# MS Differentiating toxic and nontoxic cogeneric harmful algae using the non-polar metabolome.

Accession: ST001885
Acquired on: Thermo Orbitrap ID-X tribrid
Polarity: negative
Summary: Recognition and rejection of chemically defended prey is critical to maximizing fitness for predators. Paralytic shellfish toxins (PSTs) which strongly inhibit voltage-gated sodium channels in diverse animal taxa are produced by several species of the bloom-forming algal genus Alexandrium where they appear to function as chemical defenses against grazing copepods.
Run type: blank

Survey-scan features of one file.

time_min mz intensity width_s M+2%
6.69 1495.364 1.4e5 3 -
6.69 165.041 1.3e5 3 -
6.70 239.060 3.0e5 3 -
6.73 956.720 1.4e5 3 -
6.74 637.589 3.5e6 3 8
6.74 627.560 5.7e5 3 27
6.74 751.566 5.0e5 3 10
6.74 705.576 4.0e5 3 -
6.74 654.579 1.8e5 3 -
6.75 1529.371 2.1e5 3 -
6.76 1530.372 3.4e5 3 75
6.79 1543.387 3.3e6 4 -
6.79 1611.374 3.2e5 8 -
6.79 1533.363 2.2e5 6 -
6.79 1657.365 1.2e5 3 -
6.82 373.010 1.9e5 73 -
6.83 685.543 1.6e6 3 10
6.83 1603.390 6.4e5 3 -
6.83 684.547 3.9e5 2 -
6.83 437.023 1.3e5 35 -
6.83 753.531 1.2e5 4 -
6.84 581.562 1.5e6 3 8
6.84 248.961 1.3e6 4 -
6.84 313.079 4.4e5 4 -
6.84 239.060 4.2e5 4 -
6.84 165.041 3.0e5 4 -
6.84 571.533 2.4e5 3 -
6.84 299.099 1.8e5 7 -
6.84 405.017 1.5e5 96 -
6.84 323.013 1.5e5 51 -
6.84 717.713 1.5e5 3 -
6.84 817.720 1.4e5 4 -
6.84 293.176 1.3e5 4 -
6.84 238.932 1.3e5 3 -
6.85 223.029 3.9e5 4 -
6.85 204.989 1.2e5 69 -
6.85 519.027 1.2e5 57 -
6.86 1617.405 4.9e6 3 -
6.86 1685.392 3.2e5 3 -
6.86 355.019 1.5e5 68 -
6.87 1609.379 3.3e5 5 -
6.87 607.578 2.3e5 5 -
6.87 391.001 1.7e5 64 -
6.88 423.007 1.6e5 59 -
6.88 469.030 1.3e5 68 -
6.88 487.020 1.3e5 86 -
6.88 276.992 1.3e5 48 -
6.91 1677.409 1.2e5 3 -
6.93 728.641 1.2e5 3 -
6.94 1692.426 2.4e6 3 98
6.94 1691.425 1.4e6 3 -
6.94 1806.404 1.2e5 3 85
6.94 1760.412 2.9e5 3 98
6.97 1752.428 1.6e5 3 -
7.01 1765.443 1.0e6 3 -
7.02 1833.431 1.4e5 7 -
7.08 1839.462 7.3e5 4 -
7.11 341.004 1.7e5 75 -
7.12 248.961 8.4e5 6 -
7.12 713.574 5.0e5 4 12
7.13 609.594 3.0e5 4 -
7.15 1913.481 7.3e5 3 -
7.15 1905.455 1.3e5 4 -
7.15 358.994 1.2e5 94 -
7.16 1982.467 1.2e5 4 -
7.22 1987.499 4.5e5 3 -
8.11 792.860 1.5e5 52 -
8.11 782.831 1.3e5 41 -
8.13 520.911 6.0e5 75 -
8.13 578.868 2.6e5 18 -
8.13 510.882 2.6e5 103 -
8.14 452.923 8.7e5 10 -
8.16 248.961 1.4e6 7 -
8.16 316.948 7.0e5 7 -
8.16 299.099 4.6e5 5 -
8.16 180.973 4.3e5 5 -
8.16 345.104 2.2e5 5 -
8.16 238.932 1.3e5 8 -
8.17 384.935 6.9e5 8 -
8.18 306.919 1.7e5 9 -
8.19 442.894 2.7e5 16 -
8.20 374.906 1.9e5 13 -
8.21 646.856 2.0e5 71 -
8.22 588.897 5.2e5 108 -
8.22 724.872 2.6e5 65 -
8.23 656.885 3.2e5 69 -
8.23 714.844 1.8e5 70 -
8.24 782.831 1.4e5 67 -
8.34 158.975 3.3e5 66 -
8.63 792.860 1.6e5 67 -
8.71 860.848 1.2e5 63 -
9.67 293.176 1.2e5 146 -
10.15 636.827 1.3e5 110 -
10.29 442.894 2.8e5 108 -
10.41 510.882 3.4e5 110 -
10.42 512.879 1.2e5 105 -
10.59 248.961 4.3e5 22 -
10.79 248.961 4.3e5 36 -
10.83 704.815 1.5e5 108 -
11.07 714.844 3.4e5 99 -
11.20 646.856 3.3e5 105 -
11.20 772.802 1.4e5 95 -
11.20 568.839 1.2e5 120 -
11.24 578.868 3.4e5 105 -
11.42 248.961 4.4e5 18 -
11.56 782.831 2.9e5 95 -
11.58 248.961 4.4e5 6 -
11.69 850.819 2.3e5 92 -
11.69 1054.782 1.2e5 5 -
11.71 918.806 1.8e5 46 -
11.71 391.001 1.5e5 3 -
11.71 299.099 1.4e5 3 -
11.71 423.007 1.3e5 5 -
11.71 719.858 1.2e5 9 -
11.71 373.010 1.5e5 4 -
11.71 455.014 1.3e5 3 -
11.71 473.005 1.2e5 4 -
11.71 419.032 1.2e5 2 -
11.72 1132.798 3.0e5 6 -
11.72 821.840 1.3e5 6 -
11.73 860.848 9.2e5 7 6
11.73 894.841 2.7e5 5 -
11.73 1030.816 1.8e5 5 -
11.73 589.901 1.7e5 9 -
11.73 1098.804 1.2e5 5 -
11.73 827.356 1.2e5 6 -
11.74 792.860 1.2e6 7 5
11.74 928.835 6.9e5 7 -
11.74 996.823 5.0e5 6 -
11.75 724.872 1.3e6 8 5
11.75 1064.810 3.6e5 6 -
11.75 826.854 2.9e5 6 -
11.75 758.866 2.7e5 6 -
11.75 1200.785 1.9e5 5 -
11.75 622.891 1.4e5 6 -
11.75 1268.773 1.3e5 6 -
11.76 588.897 1.5e6 8 -
11.76 520.911 1.4e6 9 3
11.76 452.923 1.4e6 10 3
11.76 656.885 1.4e6 8 5
11.76 384.935 1.0e6 10 -
11.76 316.948 9.1e5 10 -
11.76 248.961 8.7e5 8 -
11.76 180.973 2.5e5 7 -
11.76 690.879 2.4e5 6 -
11.76 962.829 2.2e5 5 -
11.77 1166.792 1.2e5 5 -
11.79 180.973 2.3e5 3 -
11.95 197.808 4.0e5 2 -
11.95 195.811 3.0e5 2 -
11.95 162.839 2.8e5 2 -
11.95 160.842 2.8e5 2 -
11.95 255.823 2.2e5 2 -
11.95 199.805 2.1e5 2 -
11.95 257.820 2.0e5 2 -
11.95 205.840 1.7e5 2 -
11.95 207.837 1.5e5 2 -
11.95 219.846 1.2e5 2 -
